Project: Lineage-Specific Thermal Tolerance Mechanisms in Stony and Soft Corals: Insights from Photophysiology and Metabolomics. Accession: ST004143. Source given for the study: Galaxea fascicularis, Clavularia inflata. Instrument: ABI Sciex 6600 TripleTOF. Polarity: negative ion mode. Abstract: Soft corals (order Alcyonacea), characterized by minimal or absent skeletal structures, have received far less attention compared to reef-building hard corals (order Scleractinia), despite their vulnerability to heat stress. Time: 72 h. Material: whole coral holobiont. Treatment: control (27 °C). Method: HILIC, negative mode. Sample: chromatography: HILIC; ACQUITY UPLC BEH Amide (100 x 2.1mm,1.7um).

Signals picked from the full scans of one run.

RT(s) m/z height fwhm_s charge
272 265.118 4.0e3 4 1
272 716.960 2.0e3 3 2
273 686.952 6.9e3 3 2
273 332.979 5.4e3 17 -
274 61.989 2.7e4 50 -
274 815.422 9.5e3 3 1
274 875.443 8.9e3 3 1
274 318.004 2.5e3 18 -
275 601.193 2.4e3 5 1
276 174.992 2.0e4 39 1
276 274.992 4.1e3 20 -
276 290.970 1.8e3 13 -
276 158.040 1.7e3 5 -
277 141.016 5.7e3 55 -
277 132.981 2.3e3 52 -
277 226.037 1.8e3 4 -
279 778.331 2.4e3 4 1
279 290.053 1.9e3 11 1
279 214.067 1.9e3 4 -
279 148.043 3.1e3 16 -
279 237.992 2.2e3 21 -
279 283.262 1.9e3 40 1
279 205.063 1.7e3 4 -
280 847.411 1.0e4 3 1
280 287.171 1.9e3 3 -
280 787.389 1.2e4 3 1
280 317.050 2.8e3 15 -
280 238.989 2.8e3 20 -
280 942.411 2.2e3 3 -
280 494.115 1.9e3 3 -
281 335.061 6.6e3 22 -
281 236.007 5.1e3 4 -
281 331.023 3.8e3 2 -
281 250.037 3.3e3 6 1
281 309.041 3.2e3 3 -
281 251.984 2.5e3 4 -
281 79.957 2.4e3 6 -
281 312.004 1.9e3 4 -
282 185.021 2.3e3 4 -
282 248.187 1.9e3 92 -
282 268.048 1.8e3 6 -
282 176.001 9.4e3 4 1
282 300.064 9.0e3 4 1
283 124.007 1.8e4 4 1
283 260.021 5.4e3 6 -
283 346.030 1.9e3 11 -
284 128.035 2.6e4 3 1
284 558.346 4.9e3 4 1
284 189.040 4.8e3 3 -
284 366.106 2.0e4 12 -
284 308.097 6.5e3 3 -
284 242.050 5.8e3 13 -
284 381.082 4.3e3 8 1
284 199.071 2.5e3 4 -
284 586.317 2.1e3 3 1
285 369.117 1.8e4 6 1
285 283.027 7.4e3 22 1
285 173.056 7.0e3 4 1
285 181.070 6.3e3 6 1
285 363.072 5.6e3 6 -
285 155.045 5.4e3 4 -
285 285.040 2.4e3 6 -
285 365.088 2.2e3 9 -
285 158.045 8.4e3 4 -
285 863.239 3.2e3 5 1
285 239.076 2.3e3 12 -
285 261.043 2.3e3 4 1
285 302.070 2.2e3 4 -
285 355.086 2.0e3 8 -
285 72.993 1.6e3 10 -
286 193.034 7.6e3 9 1
286 175.023 6.0e3 9 1
286 1185.654 3.9e3 3 1
287 663.273 1.1e4 4 1
287 407.143 3.6e3 3 -
287 531.240 3.5e3 3 -
287 427.122 2.6e3 6 1
287 218.102 7.2e3 5 1
287 147.029 1.7e3 11 -
290 722.223 1.8e3 2 -
290 210.087 1.6e4 4 1
290 441.137 6.3e3 6 -
290 736.238 2.3e3 2 -
291 265.146 1.6e4 45 1
291 253.092 1.6e4 6 1
291 215.031 6.4e3 13 -
291 116.930 6.1e3 49 -
291 237.089 5.3e3 4 1
291 313.112 4.1e3 7 1
291 351.077 3.6e3 4 -
291 161.045 3.3e3 13 -
291 278.980 2.6e3 13 -
291 316.086 2.5e3 9 -
291 289.067 2.5e3 5 -
292 179.055 2.8e4 14 1
292 89.024 2.2e3 12 -
292 316.089 2.0e3 5 -
292 234.042 1.9e3 11 -
292 113.024 1.8e3 6 -
292 116.071 2.0e4 8 1
